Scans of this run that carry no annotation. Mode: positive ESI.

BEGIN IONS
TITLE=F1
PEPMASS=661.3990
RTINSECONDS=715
70.0672 999
71.0706 44
72.0829 200
84.0467 58
86.0987 173
101.0734 55
104.0554 40
110.0739 65
115.0892 42
116.0733 51
120.0835 144
136.0785 44
183.1530 58
205.1225 40
226.1231 43
229.1591 79
230.1180 63
244.1339 55
END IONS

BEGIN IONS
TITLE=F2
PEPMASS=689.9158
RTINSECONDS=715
70.0673 999
71.0706 44
72.0829 183
84.0467 57
86.0987 173
101.0735 54
110.0739 64
115.0893 41
116.0733 43
120.0835 142
136.0786 53
155.0848 45
169.1371 42
183.1531 68
226.1232 50
229.1593 96
230.1182 75
244.1341 68
END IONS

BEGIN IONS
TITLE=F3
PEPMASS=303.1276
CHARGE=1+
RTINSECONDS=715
57.0719 193
70.0673 999
72.0829 308
86.0988 375
89.0621 69
116.0733 521
118.0890 85
120.0836 192
132.1048 63
136.0786 81
179.1105 170
199.0645 77
199.0772 63
205.1226 185
215.1434 93
229.1594 467
230.1183 360
244.1342 226
END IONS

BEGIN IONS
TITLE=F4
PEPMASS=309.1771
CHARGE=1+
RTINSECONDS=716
57.0719 165
70.0673 999
72.0830 308
86.0988 363
89.0621 64
116.0734 470
118.0891 84
120.0836 194
132.1049 69
136.0787 80
179.1106 150
199.0644 64
201.1276 64
205.1227 153
215.1434 88
229.1595 448
230.1183 321
244.1342 214
END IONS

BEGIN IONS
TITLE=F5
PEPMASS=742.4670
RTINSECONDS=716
70.0672 999
71.0705 44
72.0829 177
84.0467 65
86.0987 148
101.0734 66
104.0553 43
110.0738 86
115.0892 51
120.0835 150
136.0785 45
155.0847 42
169.1370 45
183.1530 68
226.1231 55
229.1592 85
230.1180 67
244.1339 60
END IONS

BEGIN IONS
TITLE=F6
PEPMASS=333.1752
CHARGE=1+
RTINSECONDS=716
57.0719 114
70.0673 999
72.0830 310
86.0988 337
89.0621 66
116.0734 411
118.0890 78
120.0836 176
136.0787 83
179.1105 177
201.1277 81
205.1227 165
215.1435 98
229.1595 440
230.1183 318
244.1342 204
255.1180 62
323.1776 58
END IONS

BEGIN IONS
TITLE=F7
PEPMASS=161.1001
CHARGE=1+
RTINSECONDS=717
57.0354 73
57.0718 70
70.0672 115
91.0566 92
95.0880 63
98.9778 940
105.0360 113
105.0723 403
107.0516 55
109.0673 158
116.0732 119
116.9885 100
133.0676 999
134.0709 89
137.0989 66
149.0264 81
151.0784 316
161.0993 381
END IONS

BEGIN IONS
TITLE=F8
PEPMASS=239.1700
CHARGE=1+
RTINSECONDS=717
57.0719 438
70.0674 999
72.0830 343
86.0989 451
91.0567 253
95.0881 121
116.0734 709
118.0891 120
120.0837 206
132.1049 134
133.0679 111
149.0994 146
179.1106 617
205.1226 163
215.1435 111
221.1220 167
229.1596 508
230.1184 328
END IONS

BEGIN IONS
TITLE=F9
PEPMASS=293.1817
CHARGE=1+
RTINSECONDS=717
57.0719 213
70.0673 999
72.0830 337
86.0988 380
116.0734 502
118.0890 100
120.0836 187
149.0994 155
179.1106 400
201.1276 96
205.1226 229
215.1434 120
221.1219 113
229.1599 578
230.1183 357
244.1342 222
275.1696 202
293.1805 221
END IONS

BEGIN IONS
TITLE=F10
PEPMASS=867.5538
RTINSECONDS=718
70.0674 999
72.0830 134
84.0468 54
86.0988 166
110.0740 68
120.0837 150
136.0788 86
155.0850 76
169.1373 76
183.1533 102
197.1329 67
217.1383 88
226.1235 78
229.1596 138
230.1184 79
244.1344 93
245.1339 64
473.2856 63
END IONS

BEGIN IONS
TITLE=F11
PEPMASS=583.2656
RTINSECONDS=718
70.0672 999
71.0706 44
72.0829 216
84.0467 47
86.0987 199
89.0620 40
101.0734 45
110.0739 54
116.0733 90
120.0835 136
136.0785 55
155.0847 40
183.1530 57
205.1225 42
226.1231 41
229.1592 129
230.1180 82
244.1339 70
END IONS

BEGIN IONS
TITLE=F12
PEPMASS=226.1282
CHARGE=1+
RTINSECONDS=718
57.0718 320
70.0673 659
72.0829 221
86.0987 309
91.0566 213
95.0880 128
98.9778 149
116.0733 558
120.0835 147
132.1048 110
133.0677 178
149.0993 208
161.0995 151
179.1104 999
180.1138 112
183.1055 145
205.1224 120
221.1217 262
END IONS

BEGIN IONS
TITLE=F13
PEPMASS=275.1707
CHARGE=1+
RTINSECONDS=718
57.0719 295
70.0673 999
72.0830 323
86.0988 399
116.0734 542
120.0836 195
142.1258 110
149.0993 204
179.1105 559
205.1226 165
215.1434 124
221.1219 152
229.1601 610
230.1183 300
244.1341 210
247.1743 143
255.1180 201
275.1696 331
END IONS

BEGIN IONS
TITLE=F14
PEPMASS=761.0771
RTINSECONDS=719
70.0673 999
71.0706 47
72.0829 185
84.0467 67
86.0987 153
101.0735 65
104.0554 45
110.0739 89
115.0893 55
120.0835 159
136.0786 53
169.1371 54
183.1531 72
217.1380 43
226.1232 64
229.1593 103
230.1181 67
244.1340 58
END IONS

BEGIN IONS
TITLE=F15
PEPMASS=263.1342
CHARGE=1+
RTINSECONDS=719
57.0718 368
70.0673 999
72.0829 325
86.0988 415
91.0566 206
116.0733 540
120.0835 176
142.1257 161
149.0993 279
179.1105 642
205.1225 170
221.1218 195
229.1601 735
230.1182 315
243.1040 131
244.1340 208
247.1742 197
255.1178 370
END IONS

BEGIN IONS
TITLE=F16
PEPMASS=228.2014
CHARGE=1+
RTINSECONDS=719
57.0718 321
70.0672 733
72.0829 249
86.0987 334
91.0566 235
95.0879 142
98.9778 147
116.0732 550
120.0835 151
132.1047 123
133.0677 165
142.1256 157
149.0992 253
161.0994 152
179.1104 999
183.1054 162
205.1223 125
221.1216 250
END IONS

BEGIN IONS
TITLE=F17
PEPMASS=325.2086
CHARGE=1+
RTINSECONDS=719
57.0718 143
70.0672 999
72.0829 309
86.0987 357
116.0732 357
120.0835 166
149.0992 156
179.1104 293
205.1224 145
215.1432 113
229.1598 614
230.1181 261
244.1339 182
247.1741 99
255.1177 485
275.1694 188
283.1130 314
293.1801 183
END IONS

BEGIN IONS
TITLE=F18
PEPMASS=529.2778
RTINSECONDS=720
70.0672 999
71.0705 45
72.0828 225
86.0987 216
89.0620 51
110.0738 47
116.0732 97
120.0834 126
136.0785 56
173.1320 47
183.1530 53
205.1224 46
227.1223 134
229.1591 179
230.1179 85
244.1338 68
255.1176 198
283.1129 68
END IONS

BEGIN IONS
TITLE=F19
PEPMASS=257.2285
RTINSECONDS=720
57.0718 310
70.0673 999
72.0829 324
86.0987 412
91.0566 175
116.0733 541
120.0835 195
142.1257 209
149.0992 214
179.1104 555
205.1225 190
215.1432 128
221.1217 171
229.1598 805
230.1181 309
244.1340 198
247.1741 155
255.1177 539
END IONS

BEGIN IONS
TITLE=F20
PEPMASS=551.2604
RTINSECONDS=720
70.0672 999
71.0705 45
72.0828 218
86.0986 199
89.0619 44
110.0737 45
116.0731 93
120.0833 129
136.0784 61
173.1319 57
183.1528 55
205.1222 47
227.1221 127
229.1589 171
230.1177 85
244.1336 65
255.1174 173
283.1126 59
END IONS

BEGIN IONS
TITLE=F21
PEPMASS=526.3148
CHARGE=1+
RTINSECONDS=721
70.0672 999
72.0828 222
86.0987 222
89.0620 53
110.0738 48
116.0732 107
120.0834 140
136.0785 66
173.1320 61
183.1529 58
201.1274 48
205.1224 51
227.1222 116
229.1590 202
230.1179 98
244.1338 78
255.1176 173
283.1128 64
END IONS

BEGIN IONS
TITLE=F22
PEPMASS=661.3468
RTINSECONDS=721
70.0672 999
72.0828 210
84.0466 60
86.0987 177
101.0734 62
110.0738 70
115.0892 47
116.0732 55
120.0834 163
136.0785 56
155.0847 45
169.1370 52
183.1530 74
205.1224 56
226.1231 62
229.1591 135
230.1180 88
244.1339 74
END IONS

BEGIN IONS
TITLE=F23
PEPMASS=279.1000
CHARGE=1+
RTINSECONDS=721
57.0719 214
70.0673 999
72.0829 324
86.0988 408
116.0733 526
120.0835 228
132.1048 115
142.1257 246
149.0993 122
179.1105 281
205.1226 195
215.1433 121
229.1597 669
230.1182 320
244.1341 214
255.1179 262
275.1695 203
279.0988 127
END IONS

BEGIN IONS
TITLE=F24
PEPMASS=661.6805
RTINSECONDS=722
70.0672 999
71.0705 44
72.0829 200
84.0466 59
86.0987 176
101.0734 60
110.0738 68
115.0892 43
116.0732 53
120.0834 148
136.0785 55
169.1370 53
183.1530 65
205.1224 50
226.1231 53
229.1591 129
230.1180 78
244.1339 65
END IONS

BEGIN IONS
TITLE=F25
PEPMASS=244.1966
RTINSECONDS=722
57.0719 303
70.0673 999
72.0830 331
81.0722 186
83.0878 162
86.0988 433
91.0567 172
95.0880 238
116.0733 594
120.0836 238
132.1048 164
142.1257 312
179.1105 284
183.1055 205
205.1225 230
226.1848 173
229.1594 733
230.1182 403
END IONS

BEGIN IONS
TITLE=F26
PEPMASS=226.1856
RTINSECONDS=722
57.0718 399
70.0673 999
72.0829 335
81.0721 266
83.0878 233
86.0987 467
95.0879 341
98.9778 243
109.1038 216
116.0733 751
120.0835 246
132.1048 198
142.1257 355
159.1525 196
179.1104 378
180.1784 200
183.1054 324
226.1847 289
END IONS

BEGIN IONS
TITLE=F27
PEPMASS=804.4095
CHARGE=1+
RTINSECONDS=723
70.0672 999
71.0706 44
72.0829 158
84.0467 65
86.0987 141
101.0734 61
110.0738 79
115.0892 50
120.0835 138
136.0785 67
155.0847 49
169.1370 79
183.1530 68
217.1379 46
226.1231 57
229.1592 114
230.1180 64
244.1339 50
END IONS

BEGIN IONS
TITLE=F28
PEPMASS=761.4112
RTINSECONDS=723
70.0673 999
71.0706 43
72.0829 170
84.0467 63
86.0988 141
98.0626 39
101.0735 56
104.0554 33
110.0739 75
115.0893 44
120.0836 123
136.0786 44
155.0848 33
169.1372 54
183.1532 48
226.1232 35
229.1593 72
230.1182 41
END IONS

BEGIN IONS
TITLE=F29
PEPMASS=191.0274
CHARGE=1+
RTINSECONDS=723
57.0717 250
70.0672 476
81.0720 273
83.0877 210
86.0986 247
95.0878 331
98.9777 999
105.0359 399
105.0722 313
109.1036 223
116.0731 445
116.9884 292
133.0675 601
161.0992 219
163.1512 212
179.1101 391
180.1781 337
183.1051 248
END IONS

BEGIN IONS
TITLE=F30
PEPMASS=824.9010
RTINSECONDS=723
70.0673 999
71.0707 44
72.0830 145
84.0468 63
86.0988 126
98.0626 38
101.0735 55
110.0740 81
115.0894 47
120.0836 125
136.0787 60
155.0849 43
169.1373 72
183.1533 56
197.1328 36
226.1234 42
229.1595 90
230.1184 42
END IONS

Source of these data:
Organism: Buttiauxella noackiae
Mass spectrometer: Q Exactive
Preparation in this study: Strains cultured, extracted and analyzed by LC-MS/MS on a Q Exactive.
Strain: NSW 11
Dataset: Tiny Earth JGI strains Batch 1
